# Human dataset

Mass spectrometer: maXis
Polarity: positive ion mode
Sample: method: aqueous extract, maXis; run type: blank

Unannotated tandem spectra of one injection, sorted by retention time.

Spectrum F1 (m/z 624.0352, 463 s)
strong (>30%): 622.028
medium (5-30%): 540.004 558.018 477.987 393.969 455.986
weak (<5%): 475.990 413.981 415.977

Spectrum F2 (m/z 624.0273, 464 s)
strong (>30%): 622.029
medium (5-30%): 540.004 558.017 477.988
weak (<5%): 393.969 455.986 415.969 475.991

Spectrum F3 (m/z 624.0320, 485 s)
strong (>30%): 622.029
medium (5-30%): 540.004 558.018
weak (<5%): 477.989 475.992 393.969 624.034 455.987

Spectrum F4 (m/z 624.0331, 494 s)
strong (>30%): 622.030
medium (5-30%): 540.005 477.986 558.017
weak (<5%): 475.991 393.971 415.973

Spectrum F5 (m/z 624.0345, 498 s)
strong (>30%): 622.030
medium (5-30%): 540.007 558.018 477.989 393.970 413.976
weak (<5%): 475.993 455.987 415.971

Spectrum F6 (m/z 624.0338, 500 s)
strong (>30%): 622.029
medium (5-30%): 540.006 477.990 558.017
weak (<5%): 393.971

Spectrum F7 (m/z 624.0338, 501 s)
strong (>30%): 622.029
medium (5-30%): 540.004 477.988 558.016
weak (<5%): 393.969 475.992 413.977 455.985 624.038 415.970

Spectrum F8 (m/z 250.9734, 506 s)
strong (>30%): 115.958 133.971
medium (5-30%): 116.961 113.966 208.934 98.991 131.971 188.968 248.893 186.901

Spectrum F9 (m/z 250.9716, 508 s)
strong (>30%): 115.959
medium (5-30%): 133.967 113.964 226.926 194.942 203.938 185.921 141.974 204.937 230.003

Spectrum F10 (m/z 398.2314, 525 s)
strong (>30%): 115.959 238.871 256.884 220.860 311.947 113.964
medium (5-30%): 133.968 290.933 393.972 229.922

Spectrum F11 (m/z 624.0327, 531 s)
strong (>30%): 622.029
medium (5-30%): 540.006 477.988 558.017
weak (<5%): 475.992 415.973 393.969 455.986 624.033

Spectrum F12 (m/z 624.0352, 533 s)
strong (>30%): 622.029
medium (5-30%): 540.005 477.989 558.016 393.971
weak (<5%): 475.991 624.034 455.986

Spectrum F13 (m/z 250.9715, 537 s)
strong (>30%): 115.959
medium (5-30%): 133.970 198.925 116.963 185.931 113.964 220.136 173.052 107.010 137.142

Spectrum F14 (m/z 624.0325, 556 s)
strong (>30%): 622.030
medium (5-30%): 540.006 477.988
weak (<5%): 558.017 393.970 475.995 455.986 415.968 624.034

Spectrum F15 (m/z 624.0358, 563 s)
strong (>30%): 622.028
medium (5-30%): 540.006 477.988
weak (<5%): 558.015 393.971 455.985 413.978 331.953

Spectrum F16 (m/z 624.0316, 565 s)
strong (>30%): 622.029
medium (5-30%): 540.007 558.014 477.990 393.969
weak (<5%): 541.004 455.988 475.993

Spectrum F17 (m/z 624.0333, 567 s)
strong (>30%): 622.030
medium (5-30%): 540.005 477.988
weak (<5%): 558.017 475.992 455.986 413.977 331.952

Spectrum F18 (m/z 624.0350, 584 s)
strong (>30%): 622.030
medium (5-30%): 540.005 477.987
weak (<5%): 558.015 475.992 624.032 455.984 393.969 413.976 415.973

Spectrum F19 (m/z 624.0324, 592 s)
strong (>30%): 622.030
medium (5-30%): 540.006 477.991
weak (<5%): 475.995 558.016 455.988 393.967 624.030

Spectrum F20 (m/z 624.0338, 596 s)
strong (>30%): 622.029
medium (5-30%): 540.006 477.989 393.970
weak (<5%): 475.994 558.017 624.030 455.986 541.008 415.972

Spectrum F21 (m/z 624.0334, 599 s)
strong (>30%): 622.028
medium (5-30%): 540.007
weak (<5%): 558.016 477.989 475.991 455.987 393.970

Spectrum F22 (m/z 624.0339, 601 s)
strong (>30%): 622.029
medium (5-30%): 540.004 477.988
weak (<5%): 558.014 393.970 475.993 455.982 331.952 624.035

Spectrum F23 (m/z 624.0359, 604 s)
strong (>30%): 622.030
medium (5-30%): 540.004 477.988 558.017
weak (<5%): 624.030 455.990 393.970 475.994 413.977 415.972

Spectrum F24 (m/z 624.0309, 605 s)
strong (>30%): 622.029
medium (5-30%): 540.004 477.988
weak (<5%): 558.018 393.967 413.975 475.991

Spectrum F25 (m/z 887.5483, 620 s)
strong (>30%): 627.531 629.540 283.018 628.538 341.303 605.539
medium (5-30%): 342.303 630.555 184.073 267.263

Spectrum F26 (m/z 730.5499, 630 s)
strong (>30%): 339.277 392.280 184.070
medium (5-30%): 591.559 340.280 308.287 294.304 149.131 728.429 289.273

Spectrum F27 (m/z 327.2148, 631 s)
strong (>30%): 327.215 325.202
medium (5-30%): 233.891 149.017 196.967 182.066 133.127 130.977 105.027 202.856

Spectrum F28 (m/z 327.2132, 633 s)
strong (>30%): 327.213
medium (5-30%): 215.882 149.014 325.202 210.877 150.132 115.956 186.210 187.215 192.863

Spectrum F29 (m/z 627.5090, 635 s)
strong (>30%): 327.217
medium (5-30%): 321.228 325.199 328.219 349.222 624.004 351.235 301.128 305.233 627.506

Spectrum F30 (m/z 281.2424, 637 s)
strong (>30%): 149.020
medium (5-30%): 150.023 149.047 173.128 279.173 121.099 134.103 97.062 149.125 198.106
